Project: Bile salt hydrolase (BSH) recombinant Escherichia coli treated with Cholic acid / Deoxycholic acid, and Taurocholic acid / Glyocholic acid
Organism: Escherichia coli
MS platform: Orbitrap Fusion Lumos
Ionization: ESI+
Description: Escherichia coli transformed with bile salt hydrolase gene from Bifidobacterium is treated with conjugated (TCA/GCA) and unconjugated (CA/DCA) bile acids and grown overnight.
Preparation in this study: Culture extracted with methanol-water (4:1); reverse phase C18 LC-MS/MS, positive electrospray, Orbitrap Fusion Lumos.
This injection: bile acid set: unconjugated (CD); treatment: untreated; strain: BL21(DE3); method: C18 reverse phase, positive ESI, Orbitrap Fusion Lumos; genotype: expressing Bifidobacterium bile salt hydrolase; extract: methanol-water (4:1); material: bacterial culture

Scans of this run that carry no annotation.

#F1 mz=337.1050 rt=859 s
m/z Int.
337.1047 100.0
319.2417 4.1
126.9568 3.4
144.9759 3.1
226.7519 3.1
189.9233 3.0

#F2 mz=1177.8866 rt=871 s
m/z Int.
357.2789 100.0
785.5922 23.9
375.2896 15.5
339.2684 8.6
767.5817 6.4

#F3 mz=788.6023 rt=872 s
m/z Int.
358.2823 100.0
359.2855 79.4
357.2789 50.8
360.2885 27.0
340.2718 9.2
341.2749 6.9
377.2961 6.8
376.2931 6.6
339.2682 4.9

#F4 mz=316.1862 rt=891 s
m/z Int.
316.1859 100.0
280.9223 2.5
196.9554 2.2

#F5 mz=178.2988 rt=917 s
m/z Int.
134.0963 100.0
149.1198 54.5
135.1038 17.8
163.1355 15.9
118.1069 13.7
54.9024 12.4
150.0213 12.1
162.8831 12.0
53.9998 11.6

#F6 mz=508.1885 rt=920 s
m/z Int.
206.9272 100.0
285.9570 90.6
289.7921 85.9
187.7855 85.7
99.8563 84.8
246.0264 84.1
315.7428 82.1
282.9423 81.8
78.0456 81.4
394.1805 81.0
88.8809 80.0
344.8943 79.3
318.7188 78.9
108.8525 77.5
333.1164 76.0
114.1467 75.9
329.0910 73.1
179.2261 71.8

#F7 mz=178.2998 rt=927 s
m/z Int.
134.0963 100.0
148.0834 51.6
148.0780 50.8
148.0728 32.1
148.0885 29.6
148.0679 29.0
148.0936 27.5
149.1197 20.8
121.0885 20.6
148.0984 18.3
148.0582 15.2
160.8976 13.1
148.1034 11.9
163.1357 11.1
148.0630 10.9
102.9465 10.0
151.0667 10.0
148.1129 9.8
57.0748 9.0

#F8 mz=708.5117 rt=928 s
m/z Int.
663.4573 100.0
495.2685 34.1
551.3316 33.7
607.3954 30.1
327.0801 17.7
439.2053 10.4
383.1429 9.9
154.0260 7.7
315.0160 7.5
293.3455 7.2
311.6798 7.1
708.5088 7.1
220.1980 6.9
135.0708 6.9
325.7372 6.5
348.2658 6.3
82.9841 5.5

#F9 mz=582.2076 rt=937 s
m/z Int.
371.1015 100.0
355.0700 49.0
116.9138 44.3
94.8902 42.0
395.1151 41.6
300.2811 41.5
215.8615 40.7

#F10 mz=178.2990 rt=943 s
m/z Int.
134.0964 100.0
149.1198 28.7
121.0886 16.4
163.1360 12.5
119.1527 10.8
161.0242 9.8
135.1040 9.6
130.1508 9.6
97.0120 9.4
166.9049 9.3
76.0101 9.2
82.0850 9.2
174.8069 9.0
163.8283 8.4
171.8210 8.4
158.1746 7.9

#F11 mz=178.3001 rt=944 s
m/z Int.
134.0964 100.0
149.1198 50.8
121.0885 28.7
124.1078 18.5
163.1354 17.7
69.8967 14.9
143.9598 13.5
162.1343 12.8

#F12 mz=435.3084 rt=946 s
m/z Int.
435.3081 100.0
351.2505 7.5
182.7910 2.8
182.1697 2.8
131.9741 2.8
161.9913 2.6
190.9928 2.5
184.0267 2.4
222.0734 2.3

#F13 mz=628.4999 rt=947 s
m/z Int.
628.4989 100.0
611.4743 95.3
133.0860 85.4
477.0382 70.3
371.1263 61.7
116.9839 61.5
104.0264 60.4
601.3361 60.3
476.3431 59.7
207.2062 58.6
303.6871 58.1
261.7256 57.4
191.0313 56.9
396.1826 56.9
449.4164 56.4
371.4265 55.6
142.8151 55.4

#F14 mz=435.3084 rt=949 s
m/z Int.
435.3083 100.0
148.0812 20.6
148.0766 14.9
148.0682 12.4
148.0856 11.1
148.0724 11.0
148.0899 10.7
148.0941 8.9
148.0639 6.8
431.7350 6.6
303.2126 6.2
197.2435 6.1
351.2502 6.0
67.0863 5.8
428.9649 5.8
389.7784 5.7
427.0766 5.4
404.2529 5.2
77.9174 5.1
143.9668 5.0
114.1468 4.9
111.0528 4.6
183.1685 4.5

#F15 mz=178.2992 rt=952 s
m/z Int.
134.0963 100.0
149.1198 39.3
121.0886 19.9
163.1353 17.1
96.8868 12.3
80.9543 10.6
55.0135 10.3
61.9861 10.2
152.1960 10.0
172.9657 10.0
70.9142 9.8
88.0312 9.5

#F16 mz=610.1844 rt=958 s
m/z Int.
355.0699 100.0
610.1843 35.8
148.0802 30.5
285.0097 24.8
148.0856 21.7
299.0615 17.8
148.0748 16.7
148.0909 14.0
148.0959 13.6
148.0699 13.1
239.0950 12.4
91.0573 12.2
148.0645 9.9
565.5659 8.6
303.0203 7.9
418.9933 7.8
344.9764 7.6
148.0545 7.4
268.9783 7.4
167.0553 7.3
561.6294 6.7
148.0593 6.6
148.1009 6.3
373.0802 6.2
172.0278 6.1
148.1057 5.9
272.8001 5.8
100.1325 5.8
148.1302 5.8
127.9689 5.7
136.8866 5.5
168.9629 5.3
163.1103 5.2

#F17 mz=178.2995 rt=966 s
m/z Int.
134.0963 100.0
149.1199 30.2
163.1355 16.7
161.8437 13.9
135.1040 12.8
106.0589 12.5
100.8975 11.4
111.9914 10.6

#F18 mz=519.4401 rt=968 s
m/z Int.
519.4382 100.0
168.2104 3.9
429.8313 3.5
207.9956 3.2
123.0768 3.1
268.7154 3.0
80.9795 3.0
225.8502 2.9

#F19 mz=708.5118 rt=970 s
m/z Int.
663.4570 100.0
607.3949 34.2
495.2689 24.9
551.3320 21.2
327.0799 15.0
708.5148 8.9
439.2054 7.9
373.3107 6.6
470.6511 6.4
622.0278 6.4
688.8688 5.5
219.8307 5.4
622.7892 5.1
180.7876 4.9
275.3363 4.9
383.1426 4.9
127.0098 4.7
119.9091 4.6

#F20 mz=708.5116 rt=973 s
m/z Int.
663.4569 100.0
495.2688 65.0
607.3941 43.8
551.3317 39.0
327.0797 20.3
439.2052 15.6
708.5118 13.6
383.1414 10.6
389.2513 7.2
89.9938 7.1
287.8281 7.0
87.9140 7.0
342.0492 7.0
146.0525 6.7
399.7441 6.6
257.0961 6.6
87.9595 6.3

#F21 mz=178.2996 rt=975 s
m/z Int.
134.0964 100.0
149.1199 33.6
121.0884 16.5
168.1230 12.4
50.9890 12.3
170.1883 12.2
163.1355 12.1
152.1373 11.2
86.1172 10.4
135.8178 10.3
120.9295 10.1
83.0946 9.3

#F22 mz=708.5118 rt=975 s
m/z Int.
663.4570 100.0
495.2685 62.2
551.3316 61.0
607.3945 33.7
327.0800 28.8
439.2048 19.1
383.1419 18.3
708.5172 12.2
460.1222 9.8
448.9010 9.6
594.2758 8.8
395.2163 8.6
362.7595 8.4
93.0812 8.0
85.8715 8.0
196.2463 7.1

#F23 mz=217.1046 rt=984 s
m/z Int.
217.1046 100.0
148.0785 23.8
148.1288 6.5
119.9269 5.8
71.0135 5.5
145.0106 5.4
114.8483 5.0
148.0388 4.8
59.0234 4.7

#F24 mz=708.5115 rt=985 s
m/z Int.
663.4571 100.0
495.2684 60.6
607.3953 43.4
551.3322 32.9
327.0799 32.0
383.1426 17.1
606.8379 13.6
439.2053 13.5
556.7880 12.5
518.3836 12.0
473.1667 11.9
688.0547 11.8
159.9135 11.4
350.0138 11.1
169.0977 10.8
242.7570 10.6
539.0168 10.5
221.1580 10.2
175.8309 9.9
506.9196 9.9
311.9030 9.5
81.9314 9.5

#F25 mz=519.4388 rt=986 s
m/z Int.
519.4384 100.0
97.0107 3.3
457.9183 3.3
511.1255 3.2
148.9656 3.0
81.0793 2.9
233.7945 2.8
89.9746 2.7

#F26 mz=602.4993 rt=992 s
m/z Int.
602.4983 100.0
198.8114 51.0
312.3856 43.3
523.6698 43.0
434.0336 42.8
565.3714 42.0
383.9173 41.5
145.8329 39.5
89.9787 37.5

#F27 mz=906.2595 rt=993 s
m/z Int.
429.0889 100.0
355.0699 68.9
359.0285 51.9
225.0426 37.8
299.0615 35.4
329.0107 31.4
276.7413 27.3
899.9742 27.1
837.4174 27.0
586.1215 26.6
282.0777 26.4
361.9346 26.3
324.0649 25.8
624.9311 25.4
145.0147 24.8
223.9543 24.6
246.8111 24.6
778.1425 24.1
173.8195 23.8
199.7862 23.7
214.2117 22.6
161.1557 22.1
132.8556 21.1
188.0986 20.6
168.8884 20.5
118.1268 15.7
95.9246 15.4
108.0760 14.4

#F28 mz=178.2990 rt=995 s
m/z Int.
134.0963 100.0
148.0789 41.4
148.0845 35.8
148.0735 30.9
149.1198 26.5
148.0896 23.0
148.0686 22.3
148.0949 21.6
148.0633 18.5
163.1354 15.4
121.0885 14.7
148.0998 12.2
148.1053 10.3
135.1038 8.8
145.8160 8.5
86.9483 8.1
126.8454 7.4

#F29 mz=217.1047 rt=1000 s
m/z Int.
178.2977 100.0
217.1045 70.1
178.3042 17.9
135.2190 4.2
69.1600 4.1

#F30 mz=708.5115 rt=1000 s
m/z Int.
663.4569 100.0
495.2683 55.3
607.3940 31.2
551.3315 26.3
383.1429 23.8
327.0793 21.0
439.2045 17.6
324.3355 11.3
243.0070 10.4
199.0613 10.4
106.0951 9.7
508.8854 9.5
277.2249 9.1
99.9821 8.4

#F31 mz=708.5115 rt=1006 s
m/z Int.
665.4638 100.0
497.2750 38.3
328.0833 36.1
553.3383 33.7
496.2718 33.0
609.4015 29.3
148.0836 16.9
384.1464 16.8
552.3343 16.5
148.0781 16.1
327.0799 13.5
148.0889 12.2
329.0859 11.0
148.0730 10.5
385.1486 9.4
440.2085 9.2
608.3962 8.5
148.0937 8.5
148.0677 8.0
664.4606 7.3
148.0624 6.7
441.2123 6.3
383.1415 6.2
148.1041 5.7
495.2697 5.6
148.0573 5.4
148.1140 5.2
148.0990 5.1
597.2632 4.9
157.8682 4.4
216.8596 4.3
250.2288 4.2
147.0925 4.1

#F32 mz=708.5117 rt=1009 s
m/z Int.
663.4572 100.0
607.3946 34.0
495.2687 33.0
327.0798 28.8
551.3317 25.3
383.1429 14.9
708.5154 11.7
439.2057 11.0

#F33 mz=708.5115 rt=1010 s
m/z Int.
665.4635 100.0
497.2750 54.5
553.3381 44.3
496.2718 44.2
609.4005 35.4
328.0831 27.2
552.3346 26.9
148.0829 15.8
327.0796 15.7
384.1461 14.3
329.0856 14.1
440.2090 13.0
148.0773 11.7
495.2690 10.4
148.0935 10.4
385.1487 9.2
608.3972 8.9
664.4614 8.9
148.0667 8.8
441.2108 8.2
148.0882 8.0
148.0720 7.9
148.0617 6.4
148.0989 5.8
148.1037 5.1
198.0118 4.4
383.1423 4.4
572.1612 4.1

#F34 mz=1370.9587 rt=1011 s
m/z Int.
663.4537 100.0
708.5117 44.1
551.3286 39.3
495.2659 33.1
607.3914 31.8
383.1406 17.8
327.0781 12.7
439.2038 11.3
825.5751 4.1

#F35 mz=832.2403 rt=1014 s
m/z Int.
355.0700 100.0
148.0793 55.8
148.0850 43.2
299.0617 40.7
148.0900 36.0
239.0948 34.5
148.0739 31.8
285.0096 28.1
429.0887 26.0
148.0689 24.2
832.2425 23.8
148.0954 22.8
431.2968 20.7
91.0573 17.2
418.9954 17.2
369.8471 15.4
148.1010 15.0
227.2340 14.7
210.8763 14.6
426.3961 14.3
415.0396 14.0
378.9086 13.8
397.7385 13.7
373.0795 13.4
604.5574 13.1
156.9661 12.8
326.7408 12.4
528.6572 11.5
250.0759 11.4
218.9517 10.8
148.1206 10.3
122.8821 9.9
118.0992 9.3
114.9394 7.4

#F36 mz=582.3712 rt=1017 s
m/z Int.
538.3167 100.0
148.0833 15.1
468.2381 13.5
148.0776 12.8
148.0886 10.7
148.0938 9.7
537.3137 8.2
148.0724 8.0
398.1603 7.6
148.0670 6.6
327.0782 6.5
148.0617 6.2
148.0991 6.1
148.1044 5.6
528.8586 4.4
148.1138 4.1
554.3132 4.0

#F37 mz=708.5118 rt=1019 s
m/z Int.
663.4571 100.0
495.2687 33.3
607.3947 29.5
551.3318 22.1
327.0797 20.3
148.0798 13.8
708.5142 12.5
383.1423 12.0
148.0853 11.8
439.2054 10.7
148.0692 8.2
148.0743 8.0
148.0957 5.3
148.0900 5.2
148.0642 4.2
148.0590 4.0

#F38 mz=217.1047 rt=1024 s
m/z Int.
217.1046 100.0
148.0794 19.3
148.0953 11.5
172.8727 4.7
148.1154 4.6
148.0494 4.4
66.9028 3.7

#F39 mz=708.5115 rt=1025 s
m/z Int.
663.4570 100.0
495.2687 57.0
551.3316 45.2
607.3942 39.1
327.0798 32.7
439.2056 12.0
383.1427 11.3
708.5128 7.2

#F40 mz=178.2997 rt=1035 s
m/z Int.
134.0963 100.0
148.0836 41.9
148.0781 39.9
149.1199 37.4
148.0890 27.3
148.0941 26.8
121.0884 26.3
148.0730 23.4
148.0678 22.4
148.0991 15.9
148.1040 13.0
135.1042 12.9
163.1355 12.6
76.0777 11.3
148.0629 11.2
107.0728 10.8
107.9926 10.4
176.0172 9.9
81.0535 9.6
148.0576 9.5
69.0763 9.4
89.9501 9.4
122.1300 9.3
